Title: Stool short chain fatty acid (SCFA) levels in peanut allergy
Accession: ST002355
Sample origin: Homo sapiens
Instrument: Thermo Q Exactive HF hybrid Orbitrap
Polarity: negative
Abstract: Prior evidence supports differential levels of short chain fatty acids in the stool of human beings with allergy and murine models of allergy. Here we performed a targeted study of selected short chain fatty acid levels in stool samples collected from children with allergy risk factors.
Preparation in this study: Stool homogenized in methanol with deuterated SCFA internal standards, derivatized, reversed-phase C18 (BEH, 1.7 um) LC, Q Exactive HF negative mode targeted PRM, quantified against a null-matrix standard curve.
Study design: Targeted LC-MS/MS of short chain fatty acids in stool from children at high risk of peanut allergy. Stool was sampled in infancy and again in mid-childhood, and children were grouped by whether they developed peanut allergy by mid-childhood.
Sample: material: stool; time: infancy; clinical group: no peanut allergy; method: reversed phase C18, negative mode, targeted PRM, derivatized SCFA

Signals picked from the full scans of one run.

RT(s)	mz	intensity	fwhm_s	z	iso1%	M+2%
487	355.8557	9.4e3	2	-	-	-
487	271.9213	2.4e4	5	-	-	-
487	205.8394	2.1e4	2	-	-	-
487	233.9468	1.7e4	4	-	-	-
487	305.9180	1.5e4	4	-	-	-
487	277.9147	1.5e4	3	-	-	-
487	268.0942	1.3e4	2	-	-	-
487	282.9500	1.1e4	3	-	-	-
487	324.8593	1.0e4	2	-	-	-
487	424.8190	9.7e3	3	-	-	-
487	350.8589	9.2e3	3	-	-	-
487	181.9264	8.2e3	2	-	-	-
487	265.8512	6.5e3	2	-	-	-
487	215.8684	2.9e4	3	-	-	-
487	168.9232	2.2e4	4	-	-	-
487	217.8656	2.0e4	3	-	-	-
487	170.8702	1.7e4	4	-	-	-
487	332.9226	8.2e3	2	-	-	-
487	388.8919	7.9e3	3	-	-	-
487	160.8413	1.9e4	2	-	-	-
487	265.8901	1.7e4	3	-	-	-
487	162.8384	1.6e4	3	-	-	-
487	207.8367	1.3e4	2	-	-	-
487	271.9250	9.5e3	2	-	-	-
487	154.9179	8.9e3	2	-	-	-
487	309.8704	8.1e3	2	-	-	-
487	151.0392	7.9e3	2	-	-	-
487	173.1178	7.7e3	2	-	-	-
487	334.8809	6.6e3	2	-	-	-
487	324.8827	6.1e3	1	-	-	-
488	230.8870	1.4e4	4	-	-	-
488	162.8927	8.3e3	2	-	-	-
488	294.8855	8.1e3	2	-	-	-
488	199.0585	6.0e3	2	-	-	-
488	368.8902	2.1e4	6	-	-	-
488	374.9071	1.9e4	4	-	-	-
488	159.9786	1.2e4	5	-	-	-
488	292.1286	8.5e3	2	-	-	-
488	287.9060	7.7e3	2	-	-	-
488	492.8062	5.6e3	2	-	-	-
488	265.1093	2.3e4	2	-	-	-
488	252.9968	1.5e4	5	-	-	-
488	316.8749	1.3e4	3	-	-	-
488	336.8594	1.1e4	2	-	-	-
488	411.8944	9.7e3	2	-	-	-
488	222.9839	9.3e3	2	-	-	-
488	163.0393	6.1e3	2	-	-	-
488	302.8994	1.8e4	6	-	-	-
488	172.9291	1.5e4	3	-	-	-
488	292.9871	1.1e4	3	-	-	-
488	157.0498	1.1e4	3	-	-	-
488	157.0863	1.0e4	2	-	-	-
488	222.9617	1.0e4	3	-	-	-
488	339.9125	8.6e3	1	-	-	-
489	257.9193	1.8e4	1	-	-	-
489	228.1255	1.3e4	3	-	-	-
489	297.1535	9.2e3	2	-	-	-
489	333.8953	7.1e3	3	-	-	-
489	351.9014	6.6e3	2	-	-	-
489	240.9289	2.8e4	4	-	-	-
489	215.0096	2.0e4	1	-	-	-
489	180.9293	1.4e4	5	-	-	-
489	286.9087	1.4e4	4	-	-	-
489	196.9466	1.3e4	2	-	-	-
489	316.1426	1.2e4	1	-	-	-
489	456.8623	1.2e4	4	-	-	-
489	442.8948	1.1e4	1	-	-	-
489	322.8871	1.1e4	3	-	-	-
489	172.9574	2.1e4	2	-	-	-
489	181.9315	1.7e4	5	-	-	-
489	311.1691	1.8e4	4	-	-	-
489	256.9207	1.5e4	4	-	-	-
489	171.0657	1.3e4	5	-	-	-
490	298.9439	2.2e4	68	-	-	-
490	452.2185	1.6e4	1	-	-	-
490	436.0223	2.8e4	5	-	-	-
490	325.0039	2.8e4	5	-	-	-
490	355.0657	2.7e4	4	-	-	-
490	248.8872	2.2e4	68	-	-	-
490	319.0897	2.1e4	5	-	-	-
490	395.0207	1.9e4	4	-	-	-
490	263.0058	1.8e4	2	-	-	-
490	344.9793	1.6e4	2	-	-	-
491	260.0777	2.3e4	5	-	-	-
491	289.1003	2.2e4	6	-	-	-
491	342.9479	2.0e4	6	-	-	-
491	375.8785	1.9e4	86	-	-	-
491	420.9075	1.9e4	7	-	-	-
491	355.1708	1.9e4	3	-	-	-
491	420.0129	1.9e4	3	-	-	-
491	232.9444	2.4e4	5	-	-	-
491	371.1067	2.1e4	5	-	-	-
491	329.1552	2.0e4	4	-	-	-
491	214.8920	1.9e4	7	-	-	-
491	182.8961	1.9e4	68	-	-	-
491	194.9882	1.9e4	4	-	-	-
492	264.0783	3.0e4	4	-	-	-
492	182.9769	2.3e4	63	-	-	-
492	427.9886	2.3e4	3	-	-	-
492	225.5720	1.6e4	4	-	-	-
492	403.1015	2.5e4	2	-	-	-
492	194.0567	1.4e4	6	-	-	-
493	197.9399	2.2e4	6	-	-	-
493	337.8894	1.9e4	2	-	-	-
493	210.9833	1.8e4	2	-	-	-
493	180.9293	1.5e4	2	-	-	-
493	250.1451	1.9e4	61	-	-	-
493	173.0814	1.2e4	37	-	-	-
494	187.0971	2.1e4	62	-	-	-
494	254.9172	1.6e4	42	-	-	-
494	356.8312	1.4e4	61	-	-	-
494	282.9500	1.0e4	22	-	-	-
494	234.9119	2.9e4	69	-	-	-
494	174.9967	2.5e4	8	-	-	-
494	292.9093	1.6e4	31	-	-	-
494	294.9833	1.2e4	1	-	-	-
494	234.9343	1.2e4	4	-	-	-
494	295.9056	9.9e3	2	-	-	-
494	196.9466	9.9e3	3	-	-	-
494	424.8189	9.7e3	59	-	-	-
494	185.0063	9.4e3	9	-	-	-
494	326.8549	7.0e3	29	-	-	-
494	190.9747	5.5e3	3	-	-	-
494	488.8295	1.8e4	61	-	-	-
494	180.8120	8.8e3	12	-	-	-
494	182.9454	7.6e3	4	-	-	-
494	438.8747	7.1e3	2	-	-	-
494	305.9180	1.5e4	60	-	-	-
494	269.9065	9.7e3	8	-	-	-
494	183.9266	6.9e3	5	-	-	-
494	287.9131	6.3e3	10	-	-	-
495	302.8995	2.0e4	62	-	-	-
495	241.8826	1.6e4	59	-	-	-
495	250.9649	1.4e4	28	-	-	-
495	248.9001	1.2e4	33	-	-	-
495	312.9358	9.1e3	12	-	-	-
495	333.8953	7.9e3	12	-	-	-
495	232.9981	6.3e3	47	-	-	-
495	400.9099	6.0e3	2	-	-	-
495	190.8880	6.0e3	5	-	-	-
495	392.8470	5.8e3	24	-	-	-
495	266.9242	2.1e4	59	-	-	-
495	181.9371	7.3e3	27	-	-	-
495	207.9838	6.8e3	6	-	-	-
495	218.9633	2.2e4	62	-	-	-
495	293.8853	2.0e4	60	-	-	-
495	181.0155	1.1e4	3	-	-	-
495	162.8927	7.8e3	3	-	-	-
495	163.0393	7.5e3	3	-	-	-
495	231.9554	5.2e3	2	-	-	-
496	488.1545	1.1e4	2	-	-	-
496	385.9396	6.0e3	30	-	-	-
496	177.9517	5.9e3	2	-	-	-
496	342.8253	5.8e3	9	-	-	-
496	289.8906	5.5e3	3	-	-	-
496	363.8763	5.4e3	2	-	-	-
496	197.9228	5.3e3	5	-	-	-
496	223.9021	9.1e3	30	-	-	-
496	314.9245	7.8e3	37	-	-	-
496	272.9446	6.5e3	58	-	-	-
496	284.9548	5.5e3	3	-	-	-
496	376.9044	5.2e3	6	-	-	-
496	321.1923	5.1e3	10	-	-	-
496	172.9820	8.1e3	34	-	-	-
496	290.9495	5.8e3	23	-	-	-
496	322.1604	2.5e4	4	1	20	-
496	226.9179	1.9e4	71	-	-	-
496	277.9146	1.6e4	60	-	-	-
496	309.8705	9.4e3	16	-	-	-
496	321.9043	8.8e3	5	-	-	-
496	294.9837	8.8e3	5	-	-	-
496	224.9134	8.8e3	53	-	-	-
496	366.8879	7.6e3	35	-	-	-
496	168.9053	6.0e3	2	-	-	-
496	391.8886	6.0e3	7	-	-	-
496	411.8817	5.4e3	3	-	-	-
497	339.9115	9.2e3	2	-	-	-
497	219.9311	9.1e3	60	-	-	-
497	288.9369	8.3e3	43	-	-	-
497	220.9129	6.0e3	1	-	-	-
497	354.8963	5.9e3	5	-	-	-
497	174.9141	2.2e4	6	-	-	-
497	160.9754	1.5e4	61	-	-	-
497	275.9065	1.4e4	60	-	-	-
497	390.8751	7.2e3	14	-	-	-
497	171.0194	7.1e3	5	-	-	-
497	207.8778	6.6e3	24	-	-	-
497	360.9748	5.8e3	3	-	-	-
497	222.8860	5.5e3	3	-	-	-
497	277.8771	1.1e4	60	-	-	-
498	154.9180	1.1e4	42	-	-	-
498	301.9347	7.5e3	42	-	-	-
498	327.8974	8.2e3	59	-	-	-
498	170.8326	5.2e3	12	-	-	-
498	375.8440	1.8e4	68	-	-	-
498	267.8871	6.1e3	47	-	-	-
499	228.1605	1.8e4	5	-	-	-
499	241.8922	8.7e3	29	-	-	-
499	411.8555	5.2e3	8	-	-	-
499	261.8927	9.7e3	6	-	-	-
499	339.9116	6.9e3	3	-	-	-
499	299.0268	6.7e3	2	-	-	-
499	481.8775	6.2e3	55	-	-	-
499	348.8597	6.2e3	36	-	-	-
499	492.8064	5.4e3	6	-	-	-
499	297.8276	5.1e3	6	-	-	-
500	385.9766	1.3e4	4	-	-	-
500	405.8769	8.2e3	59	-	-	-
500	165.9311	6.4e3	7	-	-	-
500	226.9696	6.8e3	42	-	-	-
500	272.9546	6.3e3	55	-	-	-
500	155.8734	7.7e3	58	-	-	-
500	168.9197	5.4e3	11	-	-	-
500	189.8576	5.3e3	9	-	-	-
500	473.1071	9.1e3	2	-	-	-
501	229.8742	9.9e3	10	-	-	-
501	388.8919	9.6e3	48	-	-	-
501	156.8946	5.4e3	11	-	-	-
501	184.9183	2.6e4	59	-	-	-
501	410.8132	5.9e3	2	-	-	-
501	339.9116	9.4e3	2	-	-	-
501	247.9626	6.6e3	12	-	-	-
501	420.8602	6.2e3	11	-	-	-
501	226.9004	5.9e3	7	-	-	-
501	212.9840	5.9e3	12	-	-	-
501	152.9247	5.9e3	17	-	-	-
501	225.1677	7.7e3	5	-	-	-
501	263.8897	7.7e3	58	-	-	-
501	323.9386	5.6e3	11	-	-	-
502	247.9239	2.0e4	60	-	-	-
502	235.9910	1.5e4	3	-	-	-
502	215.0097	1.2e4	2	-	-	-
502	267.8483	9.9e3	31	-	-	-
502	249.9194	8.0e3	28	-	-	-
502	273.9237	8.8e3	17	-	-	-
502	273.9189	8.8e3	59	-	-	-
502	165.9312	6.6e3	5	-	-	-
502	421.8428	6.4e3	2	-	-	-
502	199.0972	5.2e3	8	-	-	-
502	284.9547	5.1e3	3	-	-	-
502	246.9654	2.0e4	61	-	-	-
502	174.9151	2.0e4	2	-	-	-
502	235.8629	1.5e4	2	-	-	-
502	339.9113	8.3e3	4	-	-	-
502	328.8949	6.4e3	44	-	-	-
502	362.9415	5.8e3	6	-	-	-
503	427.8591	1.9e4	61	-	-	-
503	445.2009	9.0e3	3	-	-	-
503	489.8718	6.0e3	32	-	-	-
503	229.0718	5.3e3	12	-	-	-
503	458.1439	1.1e4	3	-	-	-
503	199.8993	1.1e4	12	-	-	-
503	430.8626	8.6e3	59	-	-	-
503	294.9855	7.0e3	8	-	-	-
503	301.8783	5.9e3	4	-	-	-
503	352.1749	1.2e4	3	-	-	-
504	379.1940	2.3e4	3	-	-	-
504	174.9962	2.1e4	2	-	-	-
504	315.1917	1.3e4	3	-	-	-
504	243.0114	5.8e3	5	-	-	-
504	384.1859	6.2e3	3	-	-	-
504	234.7615	7.1e3	26	-	-	-
504	259.1554	5.8e3	5	-	-	-
504	418.8466	5.1e3	5	-	-	-
505	238.0833	9.4e3	3	-	-	-
505	254.9418	5.6e3	14	-	-	-
505	215.0097	1.8e4	2	-	-	-
505	244.9397	6.3e3	19	-	-	-
505	177.9517	5.4e3	39	-	-	-
505	239.0149	5.4e3	12	-	-	-
505	190.8812	5.3e3	49	-	-	-
505	174.9143	2.2e4	5	-	-	-
505	294.0737	9.3e3	3	-	-	-
505	197.0428	6.4e3	53	-	-	-
505	376.9043	6.4e3	9	-	-	-
505	463.8967	6.1e3	18	-	-	-
505	159.8861	1.4e4	59	-	-	-
505	257.8194	7.4e3	15	-	-	-
505	197.9227	6.1e3	7	-	-	-
505	171.0194	6.0e3	13	-	-	-
505	242.8764	5.9e3	13	-	-	-
506	322.1605	2.1e4	4	1	24	-
506	485.1048	1.8e4	3	-	-	-
506	294.9854	1.1e4	1	-	-	-
506	417.9257	6.4e3	50	-	-	-
506	342.8253	6.3e3	14	-	-	-
506	480.1129	1.7e4	3	-	-	-
506	453.0940	1.7e4	3	-	-	-
506	188.9072	5.7e3	15	-	-	-
506	190.8880	5.4e3	18	-	-	-
506	161.8844	5.1e3	4	-	-	-
507	339.9117	8.5e3	3	-	-	-
507	388.1714	8.0e3	3	-	-	-
507	366.9313	6.8e3	22	-	-	-
507	226.8710	5.8e3	17	-	-	-
507	297.8276	5.8e3	16	-	-	-
507	308.8989	5.1e3	11	-	-	-
507	324.9430	7.6e3	29	-	-	-
507	255.9511	1.4e4	60	-	-	-
507	196.9408	1.3e4	62	-	-	-
507	185.0814	1.2e4	25	-	-	-
507	156.9868	9.7e3	23	-	-	-
507	294.9855	6.2e3	2	-	-	-
507	207.9845	5.8e3	4	-	-	-
507	300.9196	5.6e3	23	-	-	-
508	174.9968	2.1e4	5	-	-	-
508	235.9907	1.6e4	5	-	-	-
508	181.0161	1.1e4	4	-	-	-
508	155.0706	5.5e3	20	-	-	-
508	190.9748	5.1e3	11	-	-	-
508	339.9116	8.1e3	2	-	-	-
508	168.0296	1.0e4	26	-	-	-
508	227.0925	7.2e3	28	-	-	-
508	354.8966	5.4e3	3	-	-	-
509	316.8878	7.8e3	58	-	-	-
509	180.9297	1.1e4	3	-	-	-
509	189.0528	6.2e3	36	-	-	-
509	239.0149	5.2e3	2	-	-	-
509	174.9148	2.2e4	3	-	-	-
509	235.8620	1.6e4	9	-	-	-
509	294.9854	8.6e3	2	-	-	-
509	202.9607	8.2e3	30	-	-	-
509	242.8764	5.6e3	16	-	-	-
510	259.9197	9.5e3	42	-	-	-
510	310.1605	9.1e3	2	-	-	-
510	339.9118	8.6e3	3	-	-	-
510	390.8750	7.1e3	19	-	-	-
510	222.8859	5.5e3	8	-	-	-
510	168.9052	7.2e3	2	-	-	-
510	307.1416	1.4e4	3	-	-	-
510	230.7663	1.0e4	20	-	-	-
511	205.8395	2.4e4	59	-	-	-
511	165.9312	7.7e3	10	-	-	-
511	345.8647	5.4e3	24	-	-	-
511	218.9998	5.4e3	5	-	-	-
511	262.9120	2.3e4	61	-	-	-
511	174.9966	2.0e4	4	-	-	-
511	235.9904	1.5e4	4	-	-	-
511	181.0159	1.0e4	4	-	-	-
512	209.8335	9.7e3	38	-	-	-
512	363.8763	6.0e3	4	-	-	-
512	294.0736	1.5e4	3	-	-	-
512	438.8746	6.6e3	26	-	-	-
512	252.1153	1.9e4	3	-	-	-
512	174.0015	6.5e3	59	-	-	-
512	168.9049	6.4e3	4	-	-	-
512	298.1209	1.3e4	3	-	-	-
512	339.9118	7.1e3	1	-	-	-
512	411.8819	5.5e3	13	-	-	-
512	354.9007	5.1e3	3	-	-	-
513	301.9186	2.6e4	61	-	-	-
513	312.1725	5.6e3	10	-	-	-
513	274.9607	1.0e4	60	-	-	-
513	315.1112	9.7e3	3	-	-	-
513	265.8513	1.2e4	58	-	-	-
513	181.9170	8.3e3	52	-	-	-
514	160.8413	3.0e4	58	-	-	-
514	463.1229	2.7e4	5	-	-	-
514	174.9151	2.0e4	2	-	-	-
514	157.0863	9.3e3	55	-	-	-
514	355.8558	8.2e3	19	-	-	-
514	181.9264	7.3e3	31	-	-	-
514	169.0864	5.7e3	6	-	-	-
514	189.0165	5.1e3	11	-	-	-
514	174.9973	1.9e4	3	-	-	-
514	325.9016	1.4e4	61	-	-	-
514	181.0159	9.3e3	4	-	-	-
514	339.9119	9.3e3	3	-	-	-
514	379.9225	9.2e3	50	-	-	-
514	384.8630	8.1e3	49	-	-	-
514	475.8605	7.6e3	25	-	-	-
514	271.9213	2.3e4	62	-	-	-
514	213.1131	9.3e3	5	-	-	-
515	229.9373	9.2e3	59	-	-	-
515	464.1260	6.7e3	5	-	-	-
515	245.9474	6.4e3	11	-	-	-
515	174.9957	1.9e4	2	-	-	-
515	235.9891	1.4e4	2	-	-	-
515	162.9818	6.4e3	17	-	-	-
515	284.9546	6.0e3	12	-	-	-
515	220.9128	5.6e3	39	-	-	-
515	240.9289	2.3e4	77	-	-	-
515	411.8554	5.5e3	8	-	-	-
515	154.8977	9.4e3	25	-	-	-
516	170.8703	2.4e4	58	-	-	-
516	174.9142	2.2e4	2	-	-	-
516	369.9061	1.2e4	62	-	-	-
516	199.0972	6.4e3	11	-	-	-
516	282.8801	5.3e3	3	-	-	-
516	488.1005	6.9e3	2	-	-	-
516	391.8886	5.2e3	13	-	-	-
516	252.9969	1.7e4	60	-	-	-
517	215.0096	2.8e4	2	-	-	-
517	380.2377	1.9e4	13	-	-	-
517	171.0194	7.4e3	10	-	-	-
517	323.9097	5.5e3	11	-	-	-
517	237.9077	5.3e3	10	-	-	-
517	416.1142	7.7e3	4	-	-	-
517	376.9044	6.0e3	14	-	-	-
517	363.8700	8.4e3	36	-	-	-
